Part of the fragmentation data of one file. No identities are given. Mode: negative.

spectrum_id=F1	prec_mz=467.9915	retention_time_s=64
m/z,norm. int.
314.923,23
332.936,100
449.974,36

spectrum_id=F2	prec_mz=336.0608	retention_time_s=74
m/z,norm. int.
78.959,69
89.025,14
96.971,42
124.052,15
225.871,40
227.886,18
243.866,100
244.884,10
245.895,26
289.884,28

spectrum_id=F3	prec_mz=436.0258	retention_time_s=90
m/z,norm. int.
78.960,9
96.969,20
134.047,48
192.989,4
211.002,25
243.881,27
346.055,100
368.038,30
390.017,5

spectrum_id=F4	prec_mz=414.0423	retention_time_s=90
m/z,norm. int.
78.959,7
96.969,10
134.047,14
150.980,2
192.991,2
211.002,7
346.056,100
368.012,5
414.038,5

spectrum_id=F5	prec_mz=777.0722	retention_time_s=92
m/z,norm. int.
214.883,3
328.914,9
331.929,11
349.932,4
445.964,3
463.970,100
731.053,12

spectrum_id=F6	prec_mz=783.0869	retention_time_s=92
m/z,norm. int.
134.047,87
220.900,8
334.935,40
341.113,9
346.055,11
469.967,25
469.986,100
487.993,8
587.942,15
737.093,9

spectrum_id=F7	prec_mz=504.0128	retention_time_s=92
m/z,norm. int.
134.047,97
211.000,43
228.947,15
300.970,20
368.029,100
436.022,34

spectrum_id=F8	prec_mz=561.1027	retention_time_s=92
m/z,norm. int.
134.048,38
180.921,50
266.009,99
294.950,71
308.021,24
336.013,40
350.026,36
380.036,56
430.002,100
515.086,94

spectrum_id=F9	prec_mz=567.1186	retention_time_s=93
m/z,norm. int.
134.047,36
211.002,25
228.946,6
232.982,7
300.967,13
314.035,8
346.056,100
368.023,52
386.057,11
436.021,10

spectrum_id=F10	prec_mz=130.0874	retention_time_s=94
m/z,norm. int.
74.025,1
130.088,100

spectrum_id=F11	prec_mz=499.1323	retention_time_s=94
m/z,norm. int.
78.960,3
96.970,7
134.047,13
192.991,2
211.002,7
346.056,100
368.029,13
499.125,2

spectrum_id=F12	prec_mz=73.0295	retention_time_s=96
m/z,norm. int.
73.029,100

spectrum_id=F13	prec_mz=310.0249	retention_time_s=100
m/z,norm. int.
163.040,3
172.008,4
174.023,7
180.067,6
190.018,6
193.019,8
209.011,3
218.014,29
220.028,4
264.019,100

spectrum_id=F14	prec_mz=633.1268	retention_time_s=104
m/z,norm. int.
219.040,3
236.066,16
248.065,2
276.056,4
294.069,41
326.043,100
328.058,94
360.039,13
504.067,2
615.105,4

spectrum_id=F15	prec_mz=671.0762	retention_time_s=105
m/z,norm. int.
306.075,60
310.035,67
326.041,42
328.056,39
366.016,25
407.054,49
525.010,30
530.086,34
587.095,53
605.122,100

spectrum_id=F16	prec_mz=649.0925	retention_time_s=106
m/z,norm. int.
292.024,5
298.026,7
310.036,100
342.014,42
344.011,23
565.111,4
571.113,4
583.130,8
605.097,4
631.062,13

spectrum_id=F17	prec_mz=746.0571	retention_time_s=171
m/z,norm. int.
310.910,11
328.045,8
328.923,15
331.925,7
346.057,37
463.973,100
505.987,24
540.048,17
578.007,21
624.003,10

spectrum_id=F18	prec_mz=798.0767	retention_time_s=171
m/z,norm. int.
134.047,34
312.950,23
334.927,8
429.993,26
448.004,100
469.958,23
540.050,8
561.983,14
584.011,14
629.998,27

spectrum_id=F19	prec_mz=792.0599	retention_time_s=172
m/z,norm. int.
328.901,3
331.927,7
349.919,4
430.009,4
445.965,5
463.969,100
491.964,5
509.938,4
578.001,58
623.947,14

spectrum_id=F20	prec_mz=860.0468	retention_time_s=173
m/z,norm. int.
282.870,59
350.897,39
396.903,45
463.964,14
464.927,14
485.951,61
531.970,100
555.941,18
599.965,36
645.949,71

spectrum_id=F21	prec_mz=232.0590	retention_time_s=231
m/z,norm. int.
72.009,3
103.055,6
147.045,30
164.072,100
232.059,14

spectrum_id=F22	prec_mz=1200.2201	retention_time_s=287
m/z,norm. int.
125.035,36
167.076,25
189.069,24
355.184,27
437.166,25
463.711,100
498.172,25
692.175,47
1043.553,28
1135.391,39

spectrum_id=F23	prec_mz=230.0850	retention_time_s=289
m/z,norm. int.
79.958,16
80.965,7
81.953,1
157.992,1
158.998,6
159.988,3
167.959,1
214.054,1
228.071,4
230.085,100

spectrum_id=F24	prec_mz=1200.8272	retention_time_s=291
m/z,norm. int.
125.035,92
139.052,62
189.070,76
287.073,58
409.887,58
486.193,83
580.265,59
624.208,62
658.199,100
692.183,57

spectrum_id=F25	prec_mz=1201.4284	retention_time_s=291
m/z,norm. int.
125.036,78
189.069,94
196.110,50
398.214,50
565.600,61
624.204,72
658.196,100
692.185,62
774.391,50
891.244,61

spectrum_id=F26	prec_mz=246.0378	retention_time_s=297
m/z,norm. int.
77.040,3
134.061,30
178.051,100
246.038,10

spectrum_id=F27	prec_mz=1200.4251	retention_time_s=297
m/z,norm. int.
99.021,71
125.035,85
139.051,80
189.068,96
194.056,81
196.107,100
287.070,70
398.215,94
593.309,75
896.417,95

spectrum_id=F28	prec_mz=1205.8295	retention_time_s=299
m/z,norm. int.
125.034,76
139.049,69
189.067,100
194.055,92
369.153,86
398.216,83
427.155,79
455.213,81
616.184,77
650.176,79

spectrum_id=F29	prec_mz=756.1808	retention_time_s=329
m/z,norm. int.
112.003,21
145.991,48
151.985,64
175.052,31
270.124,70
300.044,22
339.146,61
371.118,21
417.124,100
614.104,22

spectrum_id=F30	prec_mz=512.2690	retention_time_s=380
m/z,norm. int.
512.269,100

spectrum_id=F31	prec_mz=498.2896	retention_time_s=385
m/z,norm. int.
498.290,100

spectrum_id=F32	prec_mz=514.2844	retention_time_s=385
m/z,norm. int.
514.283,100

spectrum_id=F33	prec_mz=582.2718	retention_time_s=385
m/z,norm. int.
514.284,100
536.265,13

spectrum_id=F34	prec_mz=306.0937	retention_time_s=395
m/z,norm. int.
94.029,2
130.966,2
157.992,100
175.960,5

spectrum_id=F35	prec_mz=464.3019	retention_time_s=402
m/z,norm. int.
74.025,1
464.301,100

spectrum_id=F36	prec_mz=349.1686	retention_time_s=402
m/z,norm. int.
75.011,1
96.960,1
112.016,2
113.024,3
174.955,1
213.033,6
215.043,2
253.142,2
315.122,1
349.168,100

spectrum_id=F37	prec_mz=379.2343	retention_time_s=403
m/z,norm. int.
44.999,4
129.057,5
130.966,5
133.088,1
174.957,25
246.041,1
274.037,13
283.264,4
292.047,26
379.234,100

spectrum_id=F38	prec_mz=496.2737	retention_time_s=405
m/z,norm. int.
496.274,100

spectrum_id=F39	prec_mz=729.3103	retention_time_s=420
m/z,norm. int.
103.003,3
113.025,45
117.019,3
157.015,3
175.025,20
177.118,16
353.160,100

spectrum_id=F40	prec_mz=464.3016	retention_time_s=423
m/z,norm. int.
74.025,1
464.301,100

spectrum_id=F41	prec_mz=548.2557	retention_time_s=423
m/z,norm. int.
464.300,100
502.251,12

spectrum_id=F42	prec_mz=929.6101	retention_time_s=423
m/z,norm. int.
464.300,100

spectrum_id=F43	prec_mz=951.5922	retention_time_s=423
m/z,norm. int.
464.305,35
486.263,12
951.589,100

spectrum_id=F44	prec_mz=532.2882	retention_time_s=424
m/z,norm. int.
464.300,62
468.271,6
486.282,100
532.287,24

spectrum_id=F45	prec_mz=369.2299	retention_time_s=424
m/z,norm. int.
113.096,60
169.088,93
195.101,25
223.171,100
267.157,63

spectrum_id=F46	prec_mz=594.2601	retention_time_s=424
m/z,norm. int.
502.249,25
530.239,3
548.270,100

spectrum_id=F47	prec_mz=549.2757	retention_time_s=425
m/z,norm. int.
61.989,4
464.299,91
465.297,24
486.288,2
503.252,8
549.270,100

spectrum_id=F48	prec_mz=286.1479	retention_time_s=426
m/z,norm. int.
79.957,11
80.964,6
81.953,1
158.999,11
159.990,2
284.128,4
286.148,100

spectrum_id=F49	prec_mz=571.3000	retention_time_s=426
m/z,norm. int.
286.143,23
468.271,41
486.282,100
571.304,9

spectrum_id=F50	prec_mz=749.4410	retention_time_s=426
m/z,norm. int.
464.301,100

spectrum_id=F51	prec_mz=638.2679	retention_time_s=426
m/z,norm. int.
353.161,2
464.314,100

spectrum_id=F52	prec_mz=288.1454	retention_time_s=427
m/z,norm. int.
81.953,6
130.966,8
158.997,6
159.991,4
160.105,4
160.997,4
161.004,6
174.955,11
286.130,9
288.147,100

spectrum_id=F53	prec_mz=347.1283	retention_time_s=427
m/z,norm. int.
61.988,100

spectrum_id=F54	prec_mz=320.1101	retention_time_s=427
m/z,norm. int.
157.992,100
320.113,3

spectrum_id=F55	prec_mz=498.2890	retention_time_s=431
m/z,norm. int.
498.288,100

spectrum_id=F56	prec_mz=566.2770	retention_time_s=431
m/z,norm. int.
498.290,100

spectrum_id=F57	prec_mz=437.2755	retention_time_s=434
m/z,norm. int.
129.053,3
286.918,1
437.279,100

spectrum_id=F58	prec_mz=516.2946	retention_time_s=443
m/z,norm. int.
448.306,100
470.288,8
516.293,50

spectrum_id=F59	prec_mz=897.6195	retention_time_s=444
m/z,norm. int.
448.306,100

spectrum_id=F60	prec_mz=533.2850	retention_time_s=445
m/z,norm. int.
61.988,6
74.025,1
448.308,39
449.291,10
533.283,100
